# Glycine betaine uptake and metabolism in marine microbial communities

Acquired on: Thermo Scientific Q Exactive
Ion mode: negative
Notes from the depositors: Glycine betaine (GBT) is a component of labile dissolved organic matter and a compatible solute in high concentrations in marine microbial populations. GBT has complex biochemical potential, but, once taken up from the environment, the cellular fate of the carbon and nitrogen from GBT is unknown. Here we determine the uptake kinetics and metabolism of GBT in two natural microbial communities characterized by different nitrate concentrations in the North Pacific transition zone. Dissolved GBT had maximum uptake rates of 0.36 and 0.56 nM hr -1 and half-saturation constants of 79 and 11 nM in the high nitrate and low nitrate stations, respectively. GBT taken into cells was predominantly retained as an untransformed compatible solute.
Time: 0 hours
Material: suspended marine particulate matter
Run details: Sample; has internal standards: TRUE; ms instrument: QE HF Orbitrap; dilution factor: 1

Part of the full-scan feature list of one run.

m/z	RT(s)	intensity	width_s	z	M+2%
200.9309	570	3.4e4	5	-	-
103.0136	570	3.3e4	22	-	-
384.4833	570	2.3e4	6	-	-
97.9719	572	1.6e5	69	-	-
112.9219	573	2.5e5	47	-	-
126.9024	573	1.5e5	23	-	-
200.9969	573	3.6e4	12	-	-
110.9248	574	2.9e5	56	-	-
97.0394	574	4.0e4	15	-	-
84.0271	574	3.9e4	6	-	-
179.0342	575	4.9e4	6	-	-
123.0075	575	4.4e4	14	-	-
60.9826	576	5.8e5	10	-	-
152.9948	576	1.7e5	10	-	-
111.9256	576	6.5e4	6	-	-
144.8686	577	3.4e5	57	-	-
146.8657	577	3.3e5	44	-	-
177.8591	577	1.4e5	7	-	-
128.8994	577	1.1e5	39	-	-
138.0661	577	6.9e4	12	-	-
114.9192	577	6.9e4	5	-	-
191.0191	577	6.8e4	7	-	-
210.0589	577	4.8e4	5	-	-
134.8824	578	3.8e5	8	-	-
148.8627	578	1.5e5	11	-	-
286.9118	578	1.3e5	6	-	-
169.0081	578	9.3e4	9	-	-
147.0665	578	9.3e4	5	-	-
132.8667	579	7.2e5	17	-	-
80.9638	579	5.5e5	8	-	-
143.0451	579	2.4e5	6	-	-
210.9311	579	2.2e5	6	-	-
224.9713	579	1.3e5	4	-	-
152.8826	579	9.7e4	4	-	-
99.0075	579	9.3e4	5	-	-
150.8855	579	8.6e4	6	-	-
117.0180	579	7.6e4	6	-	-
155.9101	579	9.9e5	5	1	86
208.9341	579	4.1e5	9	-	-
61.0268	579	2.3e5	6	-	-
257.9389	579	2.3e5	11	-	-
136.8905	580	6.1e5	11	-	-
167.0200	580	4.8e5	5	-	-
61.0174	580	3.5e5	6	-	-
187.0604	580	2.5e5	6	-	-
159.9044	580	2.3e5	4	-	-
215.0322	580	2.1e5	6	-	-
176.8250	580	2.0e5	6	-	-
88.0027	580	1.9e5	6	-	-
60.9785	580	1.5e5	7	-	-
259.9354	580	7.7e4	9	-	-
169.8330	581	9.1e5	6	-	-
167.8358	581	6.8e5	7	-	-
60.8694	581	6.4e5	7	-	-
109.0395	581	5.0e5	6	-	-
174.8277	581	4.7e5	7	-	-
171.8304	581	4.0e5	5	-	-
135.8937	581	3.3e5	9	-	-
249.9700	581	3.2e5	14	-	-
65.0132	581	2.1e5	12	-	-
159.0665	581	1.7e5	16	-	-
116.9273	582	3.3e5	5	-	-
124.0505	582	1.4e5	9	-	-
72.9918	583	1.1e5	13	-	-
346.8717	584	2.4e5	27	-	-
63.9994	584	1.5e5	13	-	-
172.0065	584	1.0e5	9	-	-
60.8694	585	8.1e5	9	-	-
227.8384	585	2.2e5	39	-	-
205.1592	585	2.2e5	105	-	-
115.0752	586	5.3e5	49	-	-
87.0439	586	4.8e5	59	-	-
73.0282	586	4.0e5	32	-	-
101.0595	586	3.7e5	20	-	-
227.8346	586	1.8e5	11	-	-
131.0353	586	1.8e5	11	-	-
129.0910	586	1.8e5	31	-	-
72.0078	586	1.7e5	19	-	-
199.1696	586	1.0e5	13	-	-
125.8988	587	1.4e5	14	-	-
141.0003	587	8.7e4	13	-	-
184.0066	588	4.5e5	99	-	-
78.9176	588	2.1e5	34	-	-
118.0399	588	2.1e5	10	-	-
194.9052	588	1.1e5	8	-	-
128.0342	588	9.3e4	8	-	-
83.0238	589	1.0e6	43	-	-
60.9788	589	2.5e5	32	-	-
117.9275	589	1.0e5	14	-	-
164.0343	589	1.0e5	21	-	-
61.0268	590	2.8e5	11	-	-
171.1381	590	1.9e5	6	-	-
203.0920	590	1.4e5	6	-	-
101.0344	590	1.3e5	14	-	-
101.0232	590	1.2e5	35	-	-
117.0180	590	1.1e5	10	-	-
61.0037	591	2.7e5	17	-	-
87.0075	591	2.3e5	92	-	-
80.9155	591	2.2e5	9	-	-
61.0062	591	1.7e5	11	-	-
348.8695	592	2.1e5	17	-	-
96.9588	592	1.2e5	7	-	-
132.0556	593	1.0e6	4	-	-
145.0509	593	7.4e5	4	-	-
91.0289	593	6.9e5	4	-	-
92.0241	593	6.7e5	4	-	-
121.0508	593	4.3e5	4	-	-
123.9009	593	3.1e5	52	-	-
186.0778	593	3.1e5	5	-	-
122.0348	593	3.0e5	8	-	-
107.0239	593	2.4e5	6	-	-
110.0347	593	2.4e5	6	-	-
198.0780	593	1.4e5	11	-	-
112.9844	593	1.3e5	25	-	-
253.0929	594	1.8e5	10	-	-
92.0493	595	1.7e5	54	-	-
138.0186	595	1.4e5	31	-	-
255.2329	597	5.1e5	82	-	-
194.9052	597	1.6e5	17	-	-
116.9274	598	6.3e5	33	-	-
180.9572	598	2.9e5	30	-	-
135.9441	598	1.5e5	9	-	-
63.9994	598	1.4e5	7	-	-
210.0588	599	2.0e5	19	-	-
100.0028	599	1.3e5	26	-	-
122.9663	599	1.1e5	6	-	-
129.0182	599	4.1e5	15	-	-
132.9832	599	1.3e5	24	-	-
149.0451	599	1.2e5	9	-	-
228.9314	599	1.1e5	10	-	-
166.0534	600	6.2e5	78	-	-
102.0548	600	2.0e5	18	-	-
100.0392	600	1.4e5	19	-	-
199.1695	600	1.1e5	9	-	-
60.8695	601	7.9e5	10	-	-
125.8988	601	1.1e5	9	-	-
71.0126	602	5.4e5	17	-	-
61.0358	602	3.0e5	25	-	-
146.0236	602	8.1e4	9	-	-
246.9296	603	2.2e5	4	-	-
120.0555	605	5.2e5	8	-	-
130.0399	605	4.5e5	5	-	-
171.0666	605	3.7e5	15	-	-
60.9566	605	3.2e5	21	-	-
162.0663	605	2.3e5	15	-	-
198.0779	605	2.0e5	18	-	-
156.9421	605	1.8e5	18	-	-
101.0344	605	1.2e5	8	-	-
114.9350	606	2.5e5	47	-	-
60.9790	606	2.5e5	41	-	-
60.8694	607	9.0e5	5	-	-
61.1145	607	8.5e5	31	-	-
61.0165	607	8.1e5	5	-	-
61.0173	607	7.2e5	14	-	-
140.9645	607	1.9e5	28	-	-
61.0040	608	2.6e5	25	-	-
256.2361	608	1.4e5	8	-	-
162.9591	608	1.3e5	22	-	-
267.0249	609	1.1e5	6	-	-
147.0666	610	2.0e5	4	-	-
96.0078	611	8.9e4	7	-	-
60.9773	614	2.7e5	35	-	-
293.1758	614	1.9e5	21	-	-
337.9060	615	6.7e5	151	-	-
61.0166	616	9.3e5	6	-	-
60.8694	616	7.5e5	9	-	-
101.0232	616	1.5e5	8	-	-
149.0457	616	1.4e5	5	-	-
91.0289	617	8.2e5	4	-	-
92.0241	617	4.6e5	4	-	-
148.0506	617	3.9e5	4	-	-
131.0351	617	3.5e5	10	-	-
143.1067	617	2.7e5	24	-	-
124.0505	617	1.9e5	32	-	-
60.9736	617	1.7e5	16	-	-
128.0341	617	1.1e5	10	-	-
271.0038	618	1.9e5	10	-	-
147.0288	618	1.1e5	11	-	-
117.0181	618	1.1e5	10	-	-
60.9670	618	6.5e5	5	-	-
85.0283	618	1.6e5	44	-	-
79.9561	620	2.7e5	14	-	-
127.0501	620	1.7e5	16	-	-
96.9762	620	1.5e5	35	-	-
101.0344	620	1.1e5	6	-	-
195.0505	620	1.1e5	8	-	-
237.1241	621	2.7e5	18	-	-
164.0344	622	1.7e5	25	-	-
102.0548	622	1.2e5	8	-	-
306.0866	623	1.8e5	8	-	-
61.0097	623	1.6e5	14	-	-
75.9934	624	1.3e5	18	-	-
199.1697	624	8.7e4	5	-	-
172.0620	625	1.5e5	8	-	-
217.0479	626	1.9e5	12	-	-
100.0392	626	1.3e5	38	-	-
61.0173	627	9.0e5	4	-	-
560.8757	627	1.8e5	25	-	-
92.0241	627	1.0e6	4	-	-
68.0129	627	9.6e5	4	-	-
